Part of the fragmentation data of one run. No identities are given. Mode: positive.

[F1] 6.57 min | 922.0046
89.058/118,
90.060/65,
90.977/42,
151.940/21,
175.097/18,
236.959/87,
238.951/29,
259.241/28,
546.634/8,
566.639/6,
677.971/34,
789.975/23,
803.502/31,
901.992/7,
922.007/999

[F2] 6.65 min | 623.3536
87.044/51,
115.074/35,
155.097/85,
177.111/40,
190.118/98,
277.813/47,
280.194/75,
331.154/26,
345.315/46,
393.216/11,
432.213/23,
463.429/34,
476.187/40,
592.290/51,
607.284/37,
608.107/16,
623.356/999

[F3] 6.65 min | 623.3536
69.068/131,
71.084/131,
86.097/101,
89.056/27,
155.108/87,
239.141/69,
272.137/115,
283.260/59,
303.123/31,
317.156/84,
342.844/44,
343.136/23,
404.274/65,
429.196/94,
587.257/61,
597.349/45,
603.814/148,
623.353/999

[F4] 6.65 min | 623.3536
73.027/383,
89.059/281,
107.084/999,
178.092/490,
286.151/316,
355.347/46,
391.203/382,
431.197/717

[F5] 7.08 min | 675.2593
73.030/999,
73.063/69,
83.048/247,
89.059/542,
124.082/696,
124.112/35,
147.114/354,
160.116/195,
199.145/408,
209.090/497,
218.105/377,
263.000/265,
386.797/499

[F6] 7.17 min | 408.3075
69.045/105,
81.000/569,
81.072/230,
96.039/590,
107.059/775,
153.047/531,
159.064/999,
210.129/238,
268.203/982

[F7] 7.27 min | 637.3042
57.070/627,
69.045/219,
83.048/411,
84.052/188,
89.059/177,
133.084/187,
151.018/135,
177.112/138,
227.048/101,
239.046/113,
337.024/999,
393.085/366,
394.083/150,
469.114/341,
525.176/476,
526.178/203,
581.241/571,
582.244/453

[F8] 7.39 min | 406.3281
57.069/668,
71.049/954,
81.017/888,
90.062/59,
97.937/574,
109.062/677,
150.975/417,
150.999/43,
206.114/593,
206.134/134,
241.180/731,
266.191/369,
287.152/157,
344.319/221,
392.208/999

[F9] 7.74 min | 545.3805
89.059/399,
132.071/120,
133.072/75,
172.102/142,
184.166/146,
263.160/77,
267.179/94,
347.249/76,
351.244/89,
354.320/95,
430.356/76,
431.361/76,
475.360/69,
487.362/251,
490.379/94,
518.361/71,
519.342/82,
545.380/999

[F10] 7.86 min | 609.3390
57.070/999,
73.030/171,
85.064/400,
97.100/266,
149.082/90,
230.090/482,
247.201/259,
264.125/232,
308.308/376,
308.356/26,
335.338/314,
609.334/751

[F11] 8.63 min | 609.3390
59.050/10,
60.055/17,
70.065/12,
73.046/5,
83.049/6,
89.058/14,
89.934/8,
97.100/14,
119.084/11,
187.135/9,
197.127/5,
221.223/8,
327.331/10,
365.210/16,
373.201/11,
525.301/14,
575.517/6,
609.339/999

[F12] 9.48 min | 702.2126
69.045/99,
148.064/195,
223.061/278,
281.051/275,
297.081/99,
298.085/179,
342.014/109,
355.069/468,
356.073/167,
371.100/999,
372.099/456,
373.100/154,
429.086/651,
430.085/335,
431.086/139,
445.116/242,
446.123/318,
447.114/103

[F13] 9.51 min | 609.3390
60.052/10,
70.065/18,
103.037/15,
111.079/10,
159.040/17,
195.119/14,
216.171/8,
249.141/11,
269.244/11,
289.149/15,
310.307/12,
387.316/12,
425.377/17,
542.490/15,
571.336/19,
583.362/11,
594.919/8,
609.339/999

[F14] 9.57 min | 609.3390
70.064/690,
73.028/999,
83.051/787,
95.084/606,
124.117/495,
135.104/753,
139.070/506,
149.113/310,
220.204/290,
230.188/804,
262.154/452,
282.279/365,
305.291/251,
311.312/350,
426.406/320,
566.471/328,
579.296/240,
609.336/606

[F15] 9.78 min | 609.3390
57.070/13,
58.066/14,
73.046/118,
81.070/11,
89.059/11,
121.099/17,
133.084/15,
207.032/139,
223.062/117,
225.039/11,
236.136/12,
266.998/70,
281.050/319,
282.052/51,
285.160/15,
355.069/82,
356.070/14,
609.339/999

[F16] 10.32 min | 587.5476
57.070/143,
151.072/19,
212.235/62,
304.264/86,
308.234/91,
530.463/45,
571.501/10,
587.547/999

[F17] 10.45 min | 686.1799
73.045/66,
89.059/56,
108.057/64,
133.089/105,
223.064/181,
281.051/209,
282.048/50,
297.082/131,
299.082/50,
355.069/999,
356.068/424,
357.065/215,
358.068/83,
371.100/711,
372.098/310,
373.097/54,
429.089/73,
503.304/48

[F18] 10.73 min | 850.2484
73.046/440,
74.047/96,
147.065/252,
207.031/94,
221.085/103,
223.063/120,
266.998/298,
267.998/79,
281.050/434,
282.049/67,
341.017/498,
342.017/136,
355.068/999,
356.071/304,
357.066/158,
358.067/67,
371.100/99,
429.085/111

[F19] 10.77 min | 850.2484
221.081/128,
223.061/131,
224.059/133,
281.054/141,
297.081/440,
355.070/348,
356.070/359,
357.068/227,
371.100/999,
372.099/367,
373.098/175,
429.084/260,
430.090/136,
445.116/134,
446.116/233,
447.116/233,
505.099/129,
519.138/104

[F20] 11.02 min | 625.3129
69.071/488,
73.028/676,
123.038/469,
217.191/413,
311.293/519,
323.257/184,
332.287/267,
341.354/623,
359.220/249,
385.178/116,
392.429/519,
582.310/59,
607.621/238,
625.321/999

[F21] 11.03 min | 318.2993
58.065/163,
139.038/113,
256.265/357,
257.263/175,
318.298/999

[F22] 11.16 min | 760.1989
73.046/94,
223.064/202,
266.998/105,
281.049/250,
297.077/147,
341.017/105,
355.068/459,
356.071/218,
371.101/999,
372.100/329,
373.094/136,
429.087/554,
430.087/181,
431.083/149,
445.117/299,
446.122/112,
447.123/133,
760.201/130

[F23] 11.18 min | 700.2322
223.062/216,
281.052/212,
282.052/93,
297.083/257,
299.079/99,
341.019/101,
342.018/81,
355.068/705,
356.070/161,
357.065/145,
371.100/999,
372.101/336,
373.097/298,
374.098/90,
429.087/276,
430.086/123,
445.116/281,
446.121/187

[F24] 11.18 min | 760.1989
223.067/97,
224.064/69,
266.997/78,
281.051/103,
297.080/114,
341.019/149,
355.070/359,
357.066/78,
358.060/76,
371.100/999,
372.099/420,
373.098/283,
429.086/122,
430.089/127,
431.084/68,
445.119/95,
446.117/97,
447.115/126

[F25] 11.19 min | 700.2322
73.047/98,
223.062/252,
224.061/122,
281.051/163,
282.050/120,
297.080/192,
341.016/172,
355.070/562,
356.071/250,
371.099/999,
372.099/467,
373.098/243,
429.088/205,
430.090/109,
431.089/87,
445.118/222,
446.117/215,
447.118/108

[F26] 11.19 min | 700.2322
73.046/999,
75.042/192,
147.065/160,
207.029/372,
223.062/549,
266.998/976,
268.000/264,
281.049/759,
282.055/156,
283.048/156,
283.265/140,
324.987/125,
341.016/326,
342.020/161,
343.014/470,
355.069/670,
356.068/175,
358.063/130

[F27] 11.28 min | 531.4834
81.069/151,
89.062/64,
104.999/63,
253.250/23,
531.485/999

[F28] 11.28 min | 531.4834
69.069/798,
70.074/62,
87.045/388,
99.080/584,
121.063/109,
121.103/292,
137.131/787,
217.121/310,
229.159/360,
251.213/91,
531.479/999

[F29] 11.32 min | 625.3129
71.084/999,
111.116/756,
119.085/172,
208.118/756,
276.187/344,
289.216/595,
330.292/647,
427.322/751,
427.370/29,
569.484/421,
625.305/759

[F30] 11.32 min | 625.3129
69.070/537,
83.084/921,
107.079/999,
193.051/373,
311.297/834,
311.335/60,
374.377/362

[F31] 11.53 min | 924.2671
73.047/550,
147.065/268,
207.032/110,
223.062/174,
266.997/194,
267.998/97,
281.050/401,
282.051/145,
283.048/103,
341.017/412,
342.019/150,
355.069/999,
356.070/476,
357.066/235,
371.098/158,
429.086/207,
430.087/164,
431.085/91

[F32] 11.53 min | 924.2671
73.047/999,
74.047/102,
75.044/66,
147.065/205,
148.065/62,
207.030/210,
223.063/47,
224.062/56,
266.998/506,
268.994/116,
281.050/312,
282.051/139,
283.047/120,
327.961/48,
341.017/214,
343.014/67,
355.071/248,
356.073/47

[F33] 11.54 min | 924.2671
223.065/220,
225.059/117,
281.048/127,
297.080/262,
355.068/631,
356.073/148,
357.062/123,
371.099/999,
372.101/480,
373.099/284,
429.087/673,
430.082/174,
445.120/558,
446.118/232,
447.114/185,
467.113/101,
504.106/101,
891.226/98

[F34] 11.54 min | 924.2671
73.046/999,
74.048/149,
75.045/72,
81.069/75,
118.995/59,
147.064/178,
207.032/278,
266.998/337,
268.000/292,
281.051/490,
282.051/55,
283.045/83,
341.018/286,
342.015/194,
343.014/82,
355.068/241,
356.063/47,
357.068/91

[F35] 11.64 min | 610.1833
73.046/52,
147.065/111,
221.084/392,
222.084/85,
223.081/53,
266.998/72,
281.050/172,
282.051/65,
283.048/54,
355.069/999,
356.069/452,
357.067/252,
371.099/71,
400.982/33,
415.036/76,
416.034/36,
578.124/43,
610.183/86

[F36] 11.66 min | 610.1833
73.047/41,
147.065/85,
221.083/238,
222.085/59,
223.080/28,
267.001/44,
268.997/22,
281.050/139,
282.049/72,
283.050/35,
355.069/999,
356.070/311,
357.068/220,
358.067/23,
371.098/42,
400.984/37,
415.032/50,
610.181/80

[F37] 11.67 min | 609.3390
73.046/91,
147.067/29,
221.084/269,
222.083/22,
225.060/20,
266.999/51,
281.051/174,
282.052/51,
283.045/26,
295.104/28,
355.069/629,
356.068/219,
357.068/132,
400.985/32,
415.034/74,
489.057/48,
594.151/18,
609.338/999

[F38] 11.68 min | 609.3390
73.047/841,
74.047/53,
147.066/271,
149.043/39,
207.031/79,
221.084/276,
222.086/39,
248.991/39,
250.967/43,
266.998/515,
268.000/74,
268.994/47,
281.051/246,
282.054/37,
326.966/41,
355.068/165,
400.983/64,
609.339/999

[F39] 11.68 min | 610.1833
73.046/69,
147.066/95,
149.061/31,
221.084/261,
222.084/78,
223.080/58,
266.997/118,
281.050/170,
355.069/999,
356.069/337,
357.068/221,
358.068/81,
372.096/35,
401.981/38,
415.033/86,
416.037/43,
489.053/36,
610.182/104

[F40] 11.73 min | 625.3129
73.064/999,
87.044/193,
119.082/468,
123.115/519,
133.088/534,
163.072/673,
174.139/303,
207.098/267,
214.141/401,
270.216/900,
294.309/202,
312.323/327,
350.204/195,
375.289/42,
522.517/40,
565.478/106,
587.516/113,
625.316/959

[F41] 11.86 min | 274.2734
88.075/193,
105.069/164,
212.240/137,
256.260/29,
274.271/999

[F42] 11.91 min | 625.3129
57.069/489,
60.046/999,
81.068/749,
89.059/852,
128.140/493,
211.187/707,
224.199/466,
250.212/542,
289.208/500,
295.317/342,
307.107/536,
309.273/852,
314.175/490,
438.376/555,
533.291/287,
569.268/445,
583.476/452,
625.305/846

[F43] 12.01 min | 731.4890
69.045/999,
70.048/112,
72.080/17,
109.102/101,
439.202/18,
496.265/37,
577.375/12,
609.401/49,
731.500/19

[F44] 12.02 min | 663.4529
57.070/275,
119.084/21,
251.048/49,
327.077/78,
328.081/59,
363.171/41,
383.139/170,
384.145/57,
439.203/582,
440.205/233,
441.207/43,
495.265/999,
496.271/389,
497.271/89,
551.328/143,
552.328/98,
553.330/22,
608.397/19

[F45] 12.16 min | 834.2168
224.065/102,
281.049/272,
297.081/185,
299.080/156,
341.015/92,
355.069/438,
356.068/100,
371.099/999,
372.102/324,
373.097/325,
373.130/62,
429.090/233,
430.088/239,
445.119/375,
446.120/218,
447.117/95,
503.103/102,
834.219/81

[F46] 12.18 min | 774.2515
73.046/897,
75.043/73,
147.064/278,
207.030/321,
223.062/292,
266.998/652,
267.996/114,
281.050/566,
282.050/139,
341.017/582,
342.018/171,
343.016/109,
355.069/999,
356.069/446,
357.068/306,
371.098/81,
373.093/79,
429.089/95

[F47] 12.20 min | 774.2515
73.047/999,
74.045/65,
147.065/122,
149.063/62,
207.029/66,
208.033/69,
223.062/206,
266.999/479,
268.001/138,
281.049/201,
283.046/88,
326.967/62,
341.017/504,
342.019/82,
343.011/94,
355.070/492,
356.072/201,
357.064/150

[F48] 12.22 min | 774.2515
155.095/119,
221.081/156,
281.049/208,
283.042/90,
297.082/177,
301.076/84,
341.018/276,
355.068/853,
357.068/198,
371.100/999,
372.100/393,
373.098/210,
429.088/199,
445.118/547,
446.121/239,
447.115/194,
503.105/175,
774.243/86

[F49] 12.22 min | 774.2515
73.047/547,
147.065/145,
207.032/213,
221.082/156,
223.062/259,
266.999/425,
267.999/332,
281.050/843,
282.049/191,
283.050/79,
341.016/563,
342.014/247,
343.024/73,
344.016/107,
355.068/999,
356.071/731,
357.065/273,
430.085/128

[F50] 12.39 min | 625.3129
60.044/34,
209.189/74,
260.182/26,
261.180/20,
262.174/30,
265.176/55,
274.274/113,
288.208/136,
290.203/38,
294.243/65,
330.224/90,
332.221/35,
372.304/51,
386.320/23,
390.313/280,
416.375/37,
418.339/42,
625.312/999

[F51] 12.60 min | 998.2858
73.046/121,
281.049/258,
297.082/111,
355.069/542,
356.068/140,
371.100/999,
372.102/231,
373.096/115,
429.088/312,
430.088/116,
431.088/171,
432.084/92,
445.119/490,
446.120/224,
503.108/288,
504.107/159,
505.104/86,
519.137/123

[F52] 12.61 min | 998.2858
73.046/999,
74.048/39,
147.064/236,
149.042/45,
207.031/117,
221.083/66,
223.062/91,
266.999/356,
267.999/114,
281.051/271,
282.054/48,
324.986/74,
341.019/312,
342.016/130,
343.015/92,
355.069/200,
356.069/134,
357.064/68

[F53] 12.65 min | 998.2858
73.046/480,
147.064/88,
207.032/78,
221.084/69,
223.062/91,
281.049/390,
282.051/176,
341.016/331,
342.021/145,
343.014/140,
355.070/999,
356.072/286,
357.066/171,
371.100/209,
415.035/90,
429.087/323,
430.090/153,
431.086/93

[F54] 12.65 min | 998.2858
73.047/999,
74.049/69,
147.064/353,
149.046/60,
207.034/209,
223.063/155,
224.063/82,
266.998/530,
267.998/171,
281.050/448,
282.050/115,
283.049/106,
341.016/487,
342.018/155,
343.017/98,
355.069/420,
356.069/111,
357.066/76

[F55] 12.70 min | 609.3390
607.918/9,
609.231/13,
609.338/999,
609.556/5,
609.608/8

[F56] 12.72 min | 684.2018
147.064/132,
207.032/68,
221.084/273,
222.086/82,
223.086/69,
281.051/158,
295.102/102,
309.279/79,
341.018/300,
342.016/101,
355.069/490,
356.071/118,
357.065/104,
429.087/999,
430.089/484,
431.085/306,
432.083/114,
684.202/263

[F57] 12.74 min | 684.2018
73.047/184,
147.065/125,
207.033/110,
221.084/332,
281.051/106,
295.103/113,
309.278/66,
341.017/413,
342.015/74,
343.016/89,
355.069/458,
356.068/179,
357.069/100,
429.088/999,
430.088/533,
431.087/327,
432.090/101,
684.201/295

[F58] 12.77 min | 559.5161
268.202/999,
281.292/337,
488.417/461,
490.437/127,
559.512/537

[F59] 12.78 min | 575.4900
103.073/158,
534.594/53,
575.490/999

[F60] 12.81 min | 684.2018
73.046/98,
147.063/56,
207.031/100,
221.084/274,
281.049/153,
282.052/87,
295.101/93,
341.017/320,
342.017/119,
343.017/103,
355.069/664,
356.072/119,
357.068/112,
429.087/999,
430.090/360,
431.087/323,
432.087/117,
684.201/249

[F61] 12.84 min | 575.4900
133.082/18,
259.207/14,
459.304/8,
575.490/999

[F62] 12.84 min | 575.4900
69.071/210,
83.048/999,
95.084/254,
179.165/556,
227.165/155,
239.006/470,
381.329/371,
408.358/143,
465.424/40,
508.541/368

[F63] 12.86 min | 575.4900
133.100/863,
148.118/536,
174.126/999,
276.268/320,
324.366/223,
339.285/144,
376.295/424,
450.410/259,
464.429/306,
476.303/322,
482.366/954

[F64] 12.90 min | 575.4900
94.868/75,
178.123/67,
269.239/139,
269.261/25,
269.300/5,
283.255/86,
298.322/12,
341.016/57,
355.335/35,
403.269/39,
448.353/41,
470.008/45,
488.387/34,
575.492/999

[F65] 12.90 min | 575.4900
81.069/999,
95.084/984,
270.243/286,
327.657/138,
333.274/366,
462.407/277,
536.192/121

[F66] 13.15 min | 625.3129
81.069/486,
89.059/811,
121.100/555,
194.126/114,
220.213/182,
252.228/294,
267.285/172,
279.233/126,
288.203/334,
320.250/561,
344.300/124,
539.207/156,
570.283/206,
571.244/251,
583.315/105,
607.322/139,
608.647/304,
625.320/999

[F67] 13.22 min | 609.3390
70.066/442,
73.048/752,
81.068/796,
161.118/999,
281.257/211,
291.210/138,
374.203/257,
609.344/737

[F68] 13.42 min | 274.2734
70.064/110,
72.079/113,
85.100/37,
88.073/239,
116.053/68,
156.111/84,
161.079/77,
184.077/139,
212.237/240,
274.275/999

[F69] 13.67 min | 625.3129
89.060/184,
177.110/104,
327.230/51,
356.233/45,
391.320/61,
415.246/38,
418.332/15,
419.221/35,
489.251/32,
569.364/7,
590.557/87,
611.467/27,
625.309/999

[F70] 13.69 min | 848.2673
73.046/213,
221.083/138,
265.251/78,
281.052/196,
355.070/415,
356.071/363,
357.072/157,
371.100/999,
372.099/490,
373.098/278,
429.087/450,
430.085/83,
445.118/786,
446.121/321,
447.121/145,
503.106/102,
519.135/86,
579.112/88

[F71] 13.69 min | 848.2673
73.047/565,
147.063/75,
207.031/101,
224.059/74,
266.998/294,
268.995/110,
281.050/448,
282.048/84,
283.045/91,
298.086/91,
341.016/487,
342.017/88,
355.069/999,
356.069/263,
357.067/337,
371.100/216,
429.084/199,
430.089/62

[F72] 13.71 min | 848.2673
223.064/128,
239.090/66,
281.049/236,
297.080/121,
313.275/65,
341.014/90,
355.069/459,
356.067/82,
371.101/999,
372.102/527,
373.099/240,
429.086/200,
430.085/90,
431.082/84,
445.121/386,
446.122/126,
447.114/104,
504.108/104

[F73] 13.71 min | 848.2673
73.046/350,
74.046/92,
147.064/318,
223.064/146,
266.999/419,
267.998/106,
268.994/115,
281.049/395,
282.055/125,
297.080/97,
341.018/420,
342.017/120,
343.018/132,
355.070/999,
356.069/322,
357.066/113,
358.066/82,
415.035/99

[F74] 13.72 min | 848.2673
73.047/693,
147.067/212,
207.033/112,
221.082/96,
223.064/178,
266.999/541,
267.997/112,
281.053/365,
282.050/125,
283.048/120,
341.020/497,
342.018/128,
343.013/99,
355.069/999,
356.071/480,
357.065/362,
371.098/101,
429.086/240

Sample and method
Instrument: 6545 Q-TOF LC/MS
Run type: blank
Method: Agilent 6545 Q-TOF LC/MS
Study: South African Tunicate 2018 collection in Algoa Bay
